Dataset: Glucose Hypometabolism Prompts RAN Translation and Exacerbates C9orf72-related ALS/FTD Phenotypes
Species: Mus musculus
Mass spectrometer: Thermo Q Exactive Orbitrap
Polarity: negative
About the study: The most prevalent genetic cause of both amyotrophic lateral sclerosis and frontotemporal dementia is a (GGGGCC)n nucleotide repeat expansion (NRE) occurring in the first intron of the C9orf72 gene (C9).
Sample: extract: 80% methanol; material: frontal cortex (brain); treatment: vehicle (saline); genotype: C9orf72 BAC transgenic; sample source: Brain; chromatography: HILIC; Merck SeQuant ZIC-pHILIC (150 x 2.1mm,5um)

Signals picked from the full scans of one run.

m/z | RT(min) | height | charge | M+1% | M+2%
347.040 | 12.21 | 2.4e6 | 1 | 11 | 2
209.030 | 12.21 | 6.4e5 | 1 | 7 | -
89.024 | 12.23 | 6.6e6 | - | - | -
116.072 | 12.23 | 4.6e5 | - | - | -
402.995 | 12.23 | 4.0e5 | - | - | -
78.959 | 12.26 | 2.1e6 | - | - | -
272.018 | 12.26 | 1.6e6 | 1 | 6 | -
445.017 | 12.26 | 6.4e5 | 1 | 13 | -
307.007 | 12.26 | 4.0e5 | - | - | -
135.030 | 12.28 | 1.2e6 | - | - | -
178.973 | 12.28 | 7.8e5 | - | - | -
288.997 | 12.28 | 5.6e5 | 1 | 7 | -
194.936 | 12.28 | 4.0e5 | - | - | -
96.969 | 12.30 | 7.3e7 | 1 | 0 | 1
174.947 | 12.30 | 1.3e6 | - | - | -
216.928 | 12.30 | 6.4e5 | - | - | -
224.023 | 12.30 | 4.1e5 | - | - | -
194.946 | 12.32 | 8.3e7 | 1 | 0 | 2
176.936 | 12.32 | 2.6e7 | 1 | 0 | 2
292.923 | 12.32 | 2.3e7 | 1 | 1 | 3
78.959 | 12.32 | 3.6e6 | - | - | -
390.900 | 12.32 | 2.7e6 | - | - | -
326.989 | 12.32 | 2.5e6 | 1 | 6 | 3
512.822 | 12.32 | 1.6e6 | 1 | 7 | 5
414.846 | 12.32 | 1.4e6 | 1 | 6 | 4
488.877 | 12.32 | 6.9e5 | - | - | -
334.880 | 12.32 | 6.5e5 | - | - | -
314.905 | 12.32 | 5.9e5 | - | - | -
412.882 | 12.32 | 5.1e5 | - | - | -
229.012 | 12.34 | 3.3e6 | 1 | 6 | 2
73.029 | 12.34 | 6.9e5 | - | - | -
132.946 | 12.34 | 6.7e5 | - | - | -
156.991 | 12.34 | 6.3e5 | - | - | -
89.024 | 12.36 | 6.9e6 | - | - | -
96.973 | 12.36 | 4.1e5 | 1 | 4 | -
322.044 | 12.40 | 5.3e5 | 1 | 11 | -
99.009 | 12.40 | 4.9e5 | 1 | 4 | -
214.996 | 12.40 | 4.3e5 | - | - | -
610.799 | 12.40 | 4.0e5 | - | - | -
117.019 | 12.42 | 3.6e7 | 1 | 5 | 1
73.029 | 12.42 | 9.1e5 | 1 | 4 | -
147.030 | 12.44 | 1.2e7 | 1 | 6 | 1
129.019 | 12.46 | 1.6e6 | 1 | 6 | -
259.022 | 12.46 | 1.4e6 | 1 | 7 | 14
356.999 | 12.46 | 7.2e5 | 1 | 9 | 4
88.004 | 12.46 | 6.4e5 | - | - | -
245.007 | 12.46 | 4.5e5 | - | - | -
89.024 | 12.48 | 6.7e6 | - | - | -
96.969 | 12.50 | 3.7e7 | - | - | -
560.140 | 12.55 | 6.3e5 | 1 | 25 | 5
89.024 | 12.61 | 6.9e6 | - | - | -
89.024 | 12.67 | 6.6e6 | - | - | -
289.033 | 12.67 | 2.8e6 | 1 | 8 | 2
207.015 | 12.67 | 1.3e6 | 1 | 7 | 2
387.010 | 12.67 | 1.1e6 | 1 | 9 | 4
103.004 | 12.78 | 1.4e6 | - | - | -
425.081 | 12.78 | 4.8e5 | 1 | 17 | 8
254.913 | 12.80 | 1.2e6 | - | - | -
314.880 | 12.83 | 4.6e5 | - | - | -
135.030 | 12.85 | 3.1e6 | 1 | 4 | -
145.014 | 12.87 | 1.3e6 | 1 | 6 | -
101.024 | 12.87 | 1.1e6 | - | - | -
338.989 | 12.89 | 5.0e5 | 1 | 7 | -
241.012 | 12.91 | 8.8e5 | 1 | 7 | -
115.004 | 12.95 | 3.4e6 | - | - | -
133.008 | 12.95 | 3.9e5 | - | - | -
89.024 | 13.00 | 5.9e6 | - | - | -
141.017 | 13.00 | 1.7e6 | - | - | -
88.004 | 13.02 | 5.4e5 | - | - | -
230.991 | 13.02 | 3.9e5 | - | - | -
362.051 | 13.04 | 5.1e6 | 1 | 11 | 2
71.014 | 13.04 | 4.4e5 | - | - | -
133.014 | 13.06 | 1.4e8 | 1 | 5 | 1
275.022 | 13.06 | 6.1e6 | 1 | 8 | 2
308.992 | 13.06 | 1.6e6 | 1 | 8 | 4
274.025 | 13.06 | 1.4e6 | - | - | -
386.969 | 13.06 | 8.5e5 | 1 | 14 | -
112.052 | 13.08 | 8.2e5 | - | - | -
112.986 | 13.08 | 3.8e5 | - | - | -
124.040 | 13.08 | 3.8e5 | - | - | -
116.072 | 13.12 | 4.3e5 | - | - | -
565.047 | 13.16 | 3.0e6 | 1 | 17 | 5
89.024 | 13.18 | 5.7e6 | - | - | -
96.970 | 13.18 | 3.0e6 | - | - | -
130.087 | 13.18 | 6.7e5 | - | - | -
115.004 | 13.25 | 1.0e7 | 1 | 4 | 1
314.965 | 13.25 | 9.4e5 | 1 | 10 | 5
71.014 | 13.25 | 5.1e5 | 1 | 4 | -
88.004 | 13.27 | 5.5e5 | 1 | 3 | -
236.988 | 13.29 | 6.1e5 | 1 | 5 | 4
89.024 | 13.35 | 5.6e6 | - | - | -
275.089 | 13.37 | 4.8e6 | 1 | 11 | 1
259.022 | 13.48 | 3.6e6 | 1 | 7 | 2
337.000 | 13.48 | 4.2e5 | 1 | 7 | 3
89.024 | 13.50 | 5.7e6 | - | - | -
88.004 | 13.50 | 5.5e5 | - | - | -
129.019 | 13.52 | 4.1e5 | - | - | -
135.030 | 13.59 | 5.6e6 | 1 | 4 | -
207.015 | 13.59 | 2.2e6 | 1 | 7 | 2
305.069 | 13.59 | 5.9e5 | 2 | 25 | -
